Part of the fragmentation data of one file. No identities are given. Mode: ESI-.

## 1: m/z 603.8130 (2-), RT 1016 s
# m/z	Int.
96.9696	100
155.5568	9
176.9358	47
194.9470	80
216.9267	10
566.7368	17
584.7513	22
620.7736	13
646.7105	11
718.7512	21
826.3537	10
913.3409	10
1030.1000	12
1110.0719	11

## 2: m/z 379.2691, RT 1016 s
# m/z	Int.
113.0853	48
139.0072	100
227.0570	52
355.7997	61

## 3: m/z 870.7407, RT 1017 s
# m/z	Int.
96.9695	35
176.9359	26
194.9465	43
253.2869	19
357.6791	21
397.8448	26
442.8064	100
460.8187	89
478.8281	36
576.8029	44

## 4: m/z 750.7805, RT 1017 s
# m/z	Int.
96.9695	33
176.9367	21
194.9468	34
206.7802	10
216.9294	14
309.2722	11
318.8750	11
402.8170	13
420.8254	56
438.8365	61
456.8466	100
626.0205	10
712.4017	13
717.4238	11

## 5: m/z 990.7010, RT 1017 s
# m/z	Int.
88.8965	25
96.9698	44
137.1079	24
194.9465	33
197.0661	23
206.2253	26
265.3033	26
322.9607	30
323.0719	23
537.6528	26
544.7545	89
562.7650	38
598.7877	100
866.0070	33

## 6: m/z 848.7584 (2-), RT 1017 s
# m/z	Int.
131.8723	6
150.5658	8
180.4141	7
194.9459	17
234.6481	9
291.5437	11
392.7551	11
438.8307	34
454.6221	14
456.8489	100
564.3530	12

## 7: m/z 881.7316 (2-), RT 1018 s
# m/z	Int.
124.3316	34
144.6629	39
153.9205	34
176.9357	73
194.9465	100
217.4842	39
319.6243	48
469.3015	62
544.3003	67
618.1844	60
828.6585	73
848.9138	69
871.8613	63
1446.9061	74

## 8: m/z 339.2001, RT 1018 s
# m/z	Int.
62.9444	2
70.8862	2
72.9431	3
98.9735	3
103.9514	2
127.0905	2
194.8881	3
198.9185	3
200.9220	2
302.8730	3
339.2000	100

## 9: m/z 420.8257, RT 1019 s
# m/z	Int.
80.9650	100
84.9267	21
105.8853	24
405.1887	32

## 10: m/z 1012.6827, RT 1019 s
# m/z	Int.
87.8966	71
269.7240	74
327.1769	82
635.8624	84
673.5225	100
690.2755	83
700.7504	83
773.0525	89
835.6376	90

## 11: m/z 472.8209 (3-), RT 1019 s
# m/z	Int.
109.7130	10
110.5954	11
198.9180	15
216.9292	17
223.0878	42
232.9447	15
300.8675	100
300.8964	14
312.9027	10
318.8782	77
336.8878	21
418.7881	19
436.7979	20
1079.3553	12

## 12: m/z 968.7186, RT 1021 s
# m/z	Int.
96.9697	30
194.9474	22
460.8164	25
576.8066	100
639.1420	24
666.1710	24
723.3334	26
807.6098	26

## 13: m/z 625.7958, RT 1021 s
# m/z	Int.
56.0140	11
61.9186	13
78.9585	16
96.9696	100
111.8623	11
176.9369	46
249.9144	11
315.3411	14
349.3336	12
598.6693	13

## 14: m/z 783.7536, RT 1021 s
# m/z	Int.
66.9314	18
96.9696	100
149.0698	20
194.9461	27
482.9445	23

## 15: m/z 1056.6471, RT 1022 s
# m/z	Int.
194.1663	90
314.0017	81
827.6189	97
972.5747	100

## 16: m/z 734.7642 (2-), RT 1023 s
# m/z	Int.
102.7532	25
168.3790	25
176.9362	100
194.9469	49
198.9177	50
216.9294	50
508.3311	30
726.6688	32
810.6298	37
828.6379	33
914.2851	29

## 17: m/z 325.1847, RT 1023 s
# m/z	Int.
102.8552	1
129.9033	1
183.0117	4
325.1847	100

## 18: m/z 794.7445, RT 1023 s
# m/z	Int.
78.9589	19
96.9698	36
216.9295	27
380.8609	16
442.8031	25
460.8194	20
464.7878	33
500.8072	19
526.7445	85
544.7561	100
562.7690	30
580.7780	73
598.7930	29
676.2216	22

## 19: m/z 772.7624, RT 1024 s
# m/z	Int.
96.9695	39
146.9770	6
176.9365	26
194.9467	12
316.2832	7
396.6771	8
424.7969	45
442.8079	100
460.8182	71
478.8281	68
522.7722	14
540.7884	12
558.7943	16
576.8038	10

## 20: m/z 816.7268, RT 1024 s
# m/z	Int.
96.9695	100
97.0878	29
210.0797	26
223.2000	28
519.9706	31
548.7294	58
566.7420	51
584.7513	51
602.7611	60
814.7827	31

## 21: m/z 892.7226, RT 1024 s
# m/z	Int.
78.9591	18
96.9695	40
170.1825	19
194.9465	20
328.9966	18
342.2639	19
361.3727	23
544.7595	90
598.7896	100

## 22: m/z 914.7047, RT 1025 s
# m/z	Int.
96.9698	90
297.9881	47
449.2241	47
566.7407	85
584.7516	100
602.7592	68
620.7733	93
646.7122	59

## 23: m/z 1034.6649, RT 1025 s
# m/z	Int.
95.9194	81
211.1806	77
320.0344	81
338.3827	86
623.5033	90
658.6342	100
755.7415	86
776.8649	85

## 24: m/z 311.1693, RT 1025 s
# m/z	Int.
56.0629	1
149.0974	3
183.0120	3
299.9847	1
311.1692	100

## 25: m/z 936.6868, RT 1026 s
# m/z	Int.
98.0217	50
650.6753	74
686.7006	100
704.7126	57
722.7253	58
869.1865	54

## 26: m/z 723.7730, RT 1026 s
# m/z	Int.
78.9965	13
96.9697	100
176.9354	15
194.9466	34
216.9290	14

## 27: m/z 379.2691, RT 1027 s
# m/z	Int.
52.6829	39
57.7369	45
59.2340	45
68.5749	42
71.1946	41
72.9737	48
80.8495	47
107.4180	49
131.4499	52
139.0079	100
156.9044	54
177.3440	50
208.2846	53
266.4783	65

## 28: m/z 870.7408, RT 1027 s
# m/z	Int.
96.9696	38
100.8957	27
150.0565	25
194.9464	48
319.0330	25
442.8086	53
460.8183	54
478.8268	56
522.7754	27
576.8069	100

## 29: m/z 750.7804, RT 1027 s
# m/z	Int.
74.8827	8
96.9697	37
124.9446	8
176.9362	15
194.9462	17
216.9285	15
402.8143	12
420.8260	45
438.8338	46
456.8467	100
463.2844	12
614.7174	9
636.4706	13

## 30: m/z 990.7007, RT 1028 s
# m/z	Int.
176.0346	56
409.1140	55
544.7533	94
571.3270	62
598.7902	100

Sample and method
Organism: Homo sapiens
Mass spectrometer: Thermo Q Exactive Orbitrap
Extract: butanol-methanol (1:1)
Method: negative polarity, reversed-phase C18
Strain: LNCaP AI
Material: LNCaP AI cells
Run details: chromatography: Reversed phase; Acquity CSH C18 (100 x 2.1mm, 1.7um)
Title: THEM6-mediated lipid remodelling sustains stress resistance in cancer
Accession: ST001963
